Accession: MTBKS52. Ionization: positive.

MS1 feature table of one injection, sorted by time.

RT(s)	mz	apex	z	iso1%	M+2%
69	293.059	2.1e1	-	-	-
69	333.971	1.4e1	-	-	-
70	123.046	3.3e1	-	-	-
70	157.010	3.1e1	-	-	-
70	147.075	3.2e1	-	-	-
71	215.014	2.1e1	-	-	-
71	264.022	3.0e1	-	-	-
71	150.062	2.4e1	-	-	-
72	145.049	1.7e1	-	-	-
72	113.961	1.4e1	-	-	-
73	165.057	3.1e1	-	-	-
74	147.077	3.9e1	-	-	-
75	275.988	2.5e1	-	-	-
76	111.009	1.8e1	-	-	-
76	189.043	2.6e1	-	-	-
76	158.961	1.9e1	-	-	-
77	265.017	2.2e1	-	-	-
77	495.015	1.8e1	-	-	-
77	363.009	1.4e1	-	-	-
78	141.960	2.4e1	-	-	-
78	275.996	2.5e1	-	-	-
78	247.047	2.3e1	-	-	-
79	543.126	3.6e1	-	-	-
79	396.027	2.4e1	-	-	-
79	152.058	7.3e1	-	-	-
79	115.039	2.8e1	-	-	-
79	101.024	2.7e1	-	-	-
80	356.155	4.8e1	-	-	-
80	189.038	3.3e1	-	-	-
80	138.058	1.5e1	-	-	-
81	124.041	4.7e1	-	-	-
81	143.036	1.6e1	-	-	-
81	242.998	2.0e1	-	-	-
81	393.980	2.0e1	-	-	-
82	139.005	4.3e1	-	-	-
82	175.021	1.4e1	-	-	-
83	185.008	5.5e1	-	-	-
83	247.041	2.0e1	-	-	-
83	158.963	1.8e1	-	-	-
84	139.001	3.7e1	-	-	-
84	134.046	2.3e1	-	-	-
85	158.965	1.7e1	-	-	-
85	147.075	1.6e1	-	-	-
85	453.002	1.8e1	-	-	-
85	269.971	1.6e1	-	-	-
86	104.054	5.5e1	-	-	-
86	227.019	1.6e1	-	-	-
88	118.089	1.4e1	-	-	-
89	464.988	1.4e1	-	-	-
90	227.017	7.2e1	-	-	-
90	405.987	7.1e1	-	-	-
90	141.019	7.1e1	-	-	-
90	451.984	3.3e1	-	-	-
90	170.020	2.3e1	-	-	-
90	544.059	2.1e1	-	-	-
90	462.976	7.3e1	-	-	-
90	222.063	6.9e1	-	-	-
90	450.980	5.9e1	-	-	-
90	187.023	3.7e1	-	-	-
90	123.009	2.0e1	-	-	-
91	189.123	3.6e1	-	-	-
91	452.991	3.0e1	-	-	-
91	189.039	2.0e1	-	-	-
91	407.022	3.4e1	-	-	-
92	381.077	7.4e1	-	-	-
92	215.017	5.1e1	-	-	-
92	394.996	4.5e1	-	-	-
92	589.067	2.1e1	-	-	-
92	127.039	1.6e1	-	-	-
92	111.008	7.7e1	1	9	-
92	157.014	6.6e1	-	-	-
93	230.993	7.4e1	-	-	-
93	406.153	4.2e1	-	-	-
93	116.071	1.4e1	-	-	-
93	337.597	5.0e1	-	-	-
94	673.180	5.3e1	-	-	-
94	338.092	4.1e1	-	-	-
94	277.030	3.3e1	-	-	-
94	130.965	2.0e1	-	-	-
94	189.042	1.9e1	-	-	-
94	348.074	3.6e1	-	-	-
95	128.949	1.7e1	-	-	-
95	158.965	2.4e1	-	-	-
96	263.017	1.6e1	-	-	-
96	104.109	2.5e1	-	-	-
97	211.961	1.6e1	-	-	-
98	256.131	4.0e1	-	-	-
98	157.022	2.1e1	-	-	-
99	381.080	4.6e1	-	-	-
99	228.970	3.5e1	-	-	-
99	322.080	1.5e1	-	-	-
99	346.132	1.5e1	-	-	-
99	170.081	1.7e1	-	-	-
100	158.968	2.6e1	-	-	-
100	121.064	1.5e1	-	-	-
101	141.960	4.4e1	-	-	-
101	128.955	1.6e1	-	-	-
101	143.961	1.6e1	-	-	-
102	129.022	2.1e1	-	-	-
102	127.045	1.5e1	-	-	-
103	113.963	2.5e1	-	-	-
103	148.057	1.6e1	-	-	-
105	130.970	2.1e1	-	-	-
106	141.961	4.3e1	-	-	-
106	158.961	3.3e1	-	-	-
106	104.107	2.2e1	-	-	-
107	128.951	2.9e1	-	-	-
107	129.017	1.5e1	-	-	-
107	117.941	1.4e1	-	-	-
108	348.068	3.9e1	-	-	-
108	124.050	5.8e1	-	-	-
108	121.066	4.9e1	-	-	-
109	166.061	7.2e1	-	-	-
109	124.047	4.5e1	-	-	-
109	290.574	2.2e1	-	-	-
109	364.067	1.9e1	-	-	-
109	337.090	1.6e1	-	-	-
109	172.065	1.3e1	-	-	-
110	385.093	4.8e1	-	-	-
110	696.068	3.6e1	-	-	-
110	816.277	6.2e1	-	-	-
111	673.173	1.8e1	-	-	-
112	524.197	2.8e1	-	-	-
113	261.975	2.4e1	-	-	-
113	189.960	3.3e1	-	-	-
114	219.135	5.1e1	-	-	-
114	379.044	2.5e1	-	-	-
114	275.567	2.2e1	-	-	-
114	289.972	6.6e1	-	-	-
114	119.050	5.2e1	-	-	-
114	152.059	4.7e1	-	-	-
114	189.957	3.9e1	-	-	-
115	159.028	3.3e1	-	-	-
115	241.156	7.0e1	-	-	-
115	260.164	4.7e1	-	-	-
117	169.015	3.6e1	-	-	-
117	205.037	2.7e1	-	-	-
117	322.093	2.1e1	-	-	-
118	133.109	5.5e1	-	-	-
118	462.247	4.7e1	-	-	-
119	121.066	2.3e1	-	-	-
120	219.134	4.9e1	-	-	-
120	247.130	3.8e1	-	-	-
121	141.958	4.5e1	-	-	-
121	702.126	2.3e1	-	-	-
121	375.215	1.6e1	-	-	-
122	233.148	5.0e1	-	-	-
122	258.145	3.8e1	-	-	-
122	116.071	3.7e1	-	-	-
123	288.206	3.6e1	-	-	-
123	258.140	3.3e1	-	-	-
123	778.293	1.8e1	-	-	-
124	186.077	2.7e1	-	-	-
125	253.118	1.5e1	-	-	-
126	113.965	4.2e1	-	-	-
126	261.147	5.5e1	-	-	-
126	262.146	1.4e1	-	-	-
128	153.019	2.0e1	-	-	-
128	171.027	3.5e1	-	-	-
130	130.968	3.6e1	-	-	-
130	478.104	3.9e1	-	-	-
130	123.044	2.7e1	-	-	-
132	481.107	2.9e1	-	-	-
132	568.131	2.7e1	-	-	-
132	241.149	2.0e1	-	-	-
133	259.073	1.5e1	-	-	-
135	145.052	1.4e1	-	-	-
136	113.965	5.1e1	-	-	-
136	351.103	3.7e1	-	-	-
136	335.132	3.3e1	-	-	-
137	166.085	2.0e1	-	-	-
137	296.128	4.7e1	-	-	-
138	356.019	2.4e1	-	-	-
138	253.118	2.2e1	-	-	-
138	158.005	2.2e1	-	-	-
139	538.127	5.1e1	-	-	-
139	130.970	4.1e1	-	-	-
139	347.194	2.3e1	-	-	-
140	286.143	4.9e1	-	-	-
142	155.006	1.6e1	-	-	-
142	139.037	1.7e1	-	-	-
143	179.048	4.9e1	-	-	-
143	215.139	3.4e1	-	-	-
143	162.021	1.5e1	-	-	-
144	318.171	3.3e1	-	-	-
144	148.059	1.3e1	-	-	-
144	158.963	6.7e1	-	-	-
145	141.960	5.1e1	-	-	-
145	186.956	2.2e1	-	-	-
145	376.173	2.4e1	-	-	-
146	328.203	3.7e1	-	-	-
146	307.085	1.4e1	-	-	-
146	128.954	3.9e1	-	-	-
147	130.967	3.8e1	-	-	-
148	281.116	3.4e1	-	-	-
148	120.082	1.9e1	-	-	-
148	268.108	1.5e1	-	-	-
150	338.100	3.6e1	-	-	-
150	116.071	3.1e1	-	-	-
151	171.030	1.4e1	-	-	-
151	247.966	3.4e1	-	-	-
152	390.191	1.6e1	-	-	-
153	331.185	2.3e1	-	-	-
154	103.054	7.0e1	-	-	-
154	107.047	3.2e1	-	-	-
154	746.364	2.1e1	-	-	-
156	137.062	7.1e1	-	-	-
156	130.968	4.1e1	-	-	-
156	179.066	5.0e1	-	-	-
157	338.103	6.1e1	-	-	-
157	111.021	1.7e1	-	-	-
157	492.193	1.4e1	-	-	-
158	295.131	4.2e1	-	-	-
158	308.091	7.7e1	-	-	-
158	317.181	4.7e1	-	-	-
159	422.155	3.9e1	-	-	-
159	384.013	1.9e1	-	-	-
159	137.027	1.8e1	-	-	-
160	382.168	6.0e1	-	-	-
160	249.130	4.6e1	-	-	-
160	155.033	3.8e1	-	-	-
160	186.960	2.7e1	-	-	-
160	261.044	3.7e1	-	-	-
161	158.001	2.4e1	-	-	-
162	102.013	1.3e1	-	-	-
163	422.155	6.7e1	-	-	-
163	286.186	1.8e1	-	-	-
163	143.115	1.7e1	-	-	-
164	201.129	3.6e1	-	-	-
164	173.129	4.9e1	-	-	-
164	158.006	2.8e1	-	-	-
164	505.214	2.5e1	-	-	-
165	113.966	6.1e1	-	-	-
165	279.134	6.0e1	-	-	-
166	229.119	1.8e1	-	-	-
167	260.162	6.7e1	1	19	-
167	330.996	3.2e1	-	-	-
167	158.079	2.3e1	-	-	-
168	128.951	4.3e1	-	-	-
170	254.094	2.4e1	-	-	-
171	447.216	1.5e1	-	-	-
171	159.029	4.4e1	-	-	-
171	275.017	2.9e1	-	-	-
172	132.102	4.8e1	-	-	-
173	189.124	7.2e1	-	-	-
173	143.115	1.7e1	-	-	-
174	158.963	6.6e1	-	-	-
174	363.165	2.9e1	-	-	-
176	135.101	3.0e1	-	-	-
176	335.111	4.6e1	-	-	-
176	314.186	1.9e1	-	-	-
177	168.066	2.6e1	-	-	-
179	359.221	2.3e1	-	-	-
179	111.017	1.6e1	-	-	-
181	111.021	2.2e1	-	-	-
182	239.144	2.3e1	-	-	-
185	111.018	2.2e1	-	-	-
186	272.116	1.8e1	-	-	-
187	348.170	2.8e1	-	-	-
188	186.954	2.3e1	-	-	-
188	158.002	2.9e1	-	-	-
189	332.185	4.6e1	-	-	-
189	700.160	3.2e1	-	-	-
190	128.952	3.8e1	-	-	-
191	130.967	3.7e1	-	-	-
192	130.067	1.5e1	-	-	-
193	192.070	2.4e1	-	-	-
193	206.103	5.4e1	-	-	-
193	141.960	4.8e1	-	-	-
193	483.036	4.3e1	-	-	-
193	353.086	3.8e1	-	-	-
194	406.132	5.6e1	-	-	-
194	207.065	4.6e1	-	-	-
194	427.070	3.0e1	-	-	-
194	443.029	1.7e1	-	-	-
194	419.245	1.4e1	-	-	-
195	787.188	5.0e1	-	-	-
195	302.119	2.9e1	-	-	-
195	111.022	2.2e1	-	-	-
196	599.158	4.7e1	-	-	-
196	166.088	1.7e1	-	-	-
197	111.986	1.7e1	-	-	-
198	130.012	1.7e1	-	-	-
199	171.066	4.9e1	-	-	-
200	169.050	2.5e1	-	-	-
200	514.064	1.4e1	-	-	-
200	186.956	2.4e1	-	-	-
201	261.142	7.7e1	-	-	-
201	132.100	1.4e1	-	-	-
201	227.165	2.4e1	-	-	-
201	447.240	1.8e1	-	-	-
202	916.201	2.9e1	-	-	-
203	321.117	1.5e1	-	-	-
203	405.215	1.4e1	-	-	-
203	582.144	1.9e1	-	-	-
204	743.199	2.9e1	-	-	-
205	599.160	7.5e1	1	34	-
205	128.952	4.7e1	-	-	-
205	552.587	3.0e1	-	-	-
205	341.140	3.9e1	-	-	-
206	259.111	3.5e1	-	-	-
206	147.041	2.2e1	-	-	-
206	186.958	2.4e1	-	-	-
209	693.080	5.7e1	-	-	-
209	599.173	1.7e1	-	-	-
209	113.965	5.0e1	-	-	-
209	197.084	4.1e1	-	-	-
209	141.963	3.5e1	-	-	-
209	130.006	1.8e1	-	-	-
210	279.139	4.5e1	-	-	-
210	473.259	2.3e1	-	-	-
212	286.175	1.7e1	-	-	-
213	157.999	2.1e1	-	-	-
213	347.129	7.3e1	-	-	-
213	594.795	4.7e1	-	-	-
213	342.178	2.5e1	-	-	-
214	363.105	5.8e1	-	-	-
214	163.096	5.1e1	-	-	-
214	117.091	4.5e1	-	-	-
214	530.012	2.2e1	-	-	-
214	530.260	2.0e1	-	-	-
214	233.983	1.7e1	-	-	-
215	141.960	3.5e1	-	-	-
216	295.129	6.0e1	-	-	-
216	634.054	5.0e1	-	-	-
217	607.598	6.9e1	-	-	-
217	1217.209	3.3e1	-	-	-
217	603.133	5.8e1	-	-	-
217	680.061	4.3e1	-	-	-
217	610.092	1.4e1	-	-	-
218	634.063	4.3e1	-	-	-
218	130.157	2.3e1	-	-	-
218	595.143	2.1e1	-	-	-
218	619.104	3.3e1	-	-	-
218	158.004	2.1e1	-	-	-
220	727.204	5.6e1	-	-	-
220	295.170	5.2e1	-	-	-
221	565.155	2.5e1	-	-	-
221	158.963	7.8e1	-	-	-
221	520.027	1.6e1	-	-	-
222	452.167	7.7e1	-	-	-
222	293.117	6.7e1	-	-	-
222	130.969	3.1e1	-	-	-
223	655.171	4.9e1	-	-	-
223	158.006	3.1e1	-	-	-
224	743.200	7.7e1	-	-	-
224	128.952	3.9e1	-	-	-
224	438.200	3.5e1	-	-	-
225	130.967	4.5e1	-	-	-
225	668.322	2.2e1	-	-	-
225	667.842	1.8e1	-	-	-
226	111.019	3.2e1	-	-	-
226	158.001	2.2e1	-	-	-
227	186.961	2.2e1	-	-	-
227	130.008	1.4e1	-	-	-
228	583.837	3.8e1	-	-	-
228	619.098	2.9e1	-	-	-
228	360.211	2.6e1	-	-	-
228	1193.290	1.7e1	-	-	-
229	603.125	5.3e1	-	-	-
229	608.603	3.9e1	1	61	-
229	724.059	2.4e1	-	-	-
229	1218.218	1.9e1	-	-	-
229	1773.416	1.6e1	-	-	-
229	680.067	5.9e1	-	-	-
229	607.599	5.6e1	-	-	-
229	1183.250	2.8e1	-	-	-
229	1744.405	2.5e1	-	-	-
229	615.132	2.0e1	-	-	-
231	350.170	2.4e1	-	-	-
232	634.057	7.2e1	-	-	-
232	635.066	5.0e1	-	-	-
232	338.545	3.4e1	-	-	-
232	130.967	2.8e1	-	-	-
232	1795.381	2.7e1	-	-	-
232	598.134	2.7e1	-	-	-
232	582.346	2.5e1	-	-	-
232	1184.246	2.6e1	-	-	-
233	1727.438	4.4e1	-	-	-
233	440.111	2.9e1	-	-	-
233	1201.234	1.9e1	-	-	-
233	600.114	4.2e1	-	-	-
234	1182.199	4.2e1	-	-	-
234	341.140	3.2e1	-	-	-
234	618.060	2.4e1	-	-	-
234	445.111	2.5e1	-	-	-
234	637.123	2.0e1	-	-	-
235	227.172	1.9e1	-	-	-
236	1273.210	2.0e1	-	-	-
236	613.422	6.2e1	-	-	-
236	1885.369	3.8e1	-	-	-
236	625.140	3.4e1	-	-	-
236	669.068	1.9e1	-	-	-
236	1246.264	1.9e1	-	-	-
237	1243.275	3.2e1	-	-	-
237	333.041	2.9e1	-	-	-
237	349.143	2.2e1	-	-	-
238	332.219	2.5e1	-	-	-
238	589.317	1.7e1	-	-	-
238	186.957	2.3e1	-	-	-
